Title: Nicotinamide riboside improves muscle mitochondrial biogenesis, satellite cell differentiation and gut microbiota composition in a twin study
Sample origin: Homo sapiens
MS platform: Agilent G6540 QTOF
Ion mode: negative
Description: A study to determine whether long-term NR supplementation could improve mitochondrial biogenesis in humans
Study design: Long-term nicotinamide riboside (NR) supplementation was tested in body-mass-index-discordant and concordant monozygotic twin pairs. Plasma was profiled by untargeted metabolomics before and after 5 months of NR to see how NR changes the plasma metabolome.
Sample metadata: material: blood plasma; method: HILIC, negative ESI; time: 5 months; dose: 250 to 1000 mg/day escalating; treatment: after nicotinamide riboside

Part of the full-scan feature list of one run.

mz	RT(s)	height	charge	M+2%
350.994	9	1.4e3	-	-
517.003	9	1.4e3	-	-
366.997	10	1.3e3	-	-
432.995	11	1.4e3	-	-
344.986	12	1.9e3	-	-
478.999	12	1.4e3	-	-
426.989	12	1.6e3	-	-
454.998	12	1.4e3	-	-
398.996	14	1.4e3	-	-
476.993	15	1.5e3	-	-
368.989	19	1.4e3	-	-
536.995	21	1.3e3	-	-
1333.266	24	2.4e3	-	-
1205.238	24	2.2e3	-	-
1269.253	24	2.1e3	-	-
1461.291	24	2.0e3	-	-
1575.329	24	2.2e3	-	-
1021.217	25	9.8e4	1	5
1085.230	25	8.2e4	1	6
1149.242	25	6.2e4	1	8
1213.255	25	5.5e4	1	9
1277.267	25	4.3e4	1	10
1341.280	25	3.8e4	1	-
1405.292	25	3.1e4	1	-
1469.304	25	2.4e4	1	14
1533.317	25	1.8e4	1	16
1597.328	25	1.3e4	1	18
1127.245	25	6.9e3	-	-
1191.256	25	6.0e3	1	-
1255.268	25	4.5e3	-	-
1049.245	25	4.2e3	-	-
1113.257	25	4.1e3	-	-
1319.280	25	3.9e3	-	-
1177.269	25	3.5e3	-	-
1211.236	25	3.3e3	-	-
1447.305	25	2.8e3	-	-
1511.321	25	2.3e3	-	-
1369.308	25	1.8e3	-	-
334.990	25	1.4e3	-	-
701.155	26	2.2e5	1	-
765.167	26	2.2e5	1	3
829.180	26	1.9e5	1	4
637.142	26	1.7e5	1	-
893.192	26	1.4e5	1	5
957.205	26	1.2e5	1	6
573.130	26	7.4e4	1	-
743.166	26	1.8e4	-	-
807.179	26	1.6e4	-	-
871.192	26	1.4e4	1	-
935.205	26	1.2e4	-	-
509.117	26	1.0e4	-	-
999.219	26	9.6e3	-	-
729.185	26	9.0e3	-	-
1063.230	26	8.0e3	-	-
793.197	26	7.9e3	-	-
763.150	26	7.6e3	-	-
665.170	26	7.6e3	-	-
857.210	26	6.9e3	-	-
891.175	26	6.6e3	-	-
921.220	26	6.5e3	-	-
827.164	26	6.4e3	-	-
955.188	26	6.0e3	-	-
1019.202	26	5.7e3	-	-
985.233	26	5.5e3	-	-
1083.212	26	4.6e3	-	-
1147.225	26	3.7e3	-	-
793.468	26	2.0e4	1	-
679.153	26	1.8e4	-	-
615.139	26	1.3e4	-	-
551.127	26	1.0e4	-	-
569.134	26	3.9e3	-	-
400.996	26	1.7e3	-	-
354.999	26	1.6e3	-	-
605.002	26	1.5e3	-	-
527.003	26	1.5e3	-	-
697.007	26	1.4e3	-	-
595.494	27	1.1e5	1	10
557.458	27	6.0e4	-	-
575.468	27	4.5e4	-	-
583.256	27	4.2e4	1	-
573.452	27	2.8e4	-	-
577.483	27	2.5e4	-	-
549.452	27	1.4e4	-	-
259.001	27	1.9e3	-	-
336.992	27	1.8e3	-	-
531.002	27	1.8e3	-	-
286.995	27	1.6e3	-	-
448.998	27	1.6e3	-	-
360.994	27	1.4e3	-	-
711.002	27	1.3e3	-	-
492.994	27	1.3e3	-	-
500.998	27	1.3e3	-	-
593.479	27	6.4e4	1	-
591.462	27	1.8e4	1	-
569.478	27	7.8e3	-	-
537.415	27	7.1e3	-	-
567.462	27	7.1e3	-	-
589.447	27	6.4e3	-	-
340.999	27	2.7e3	-	-
468.995	27	2.0e3	-	-
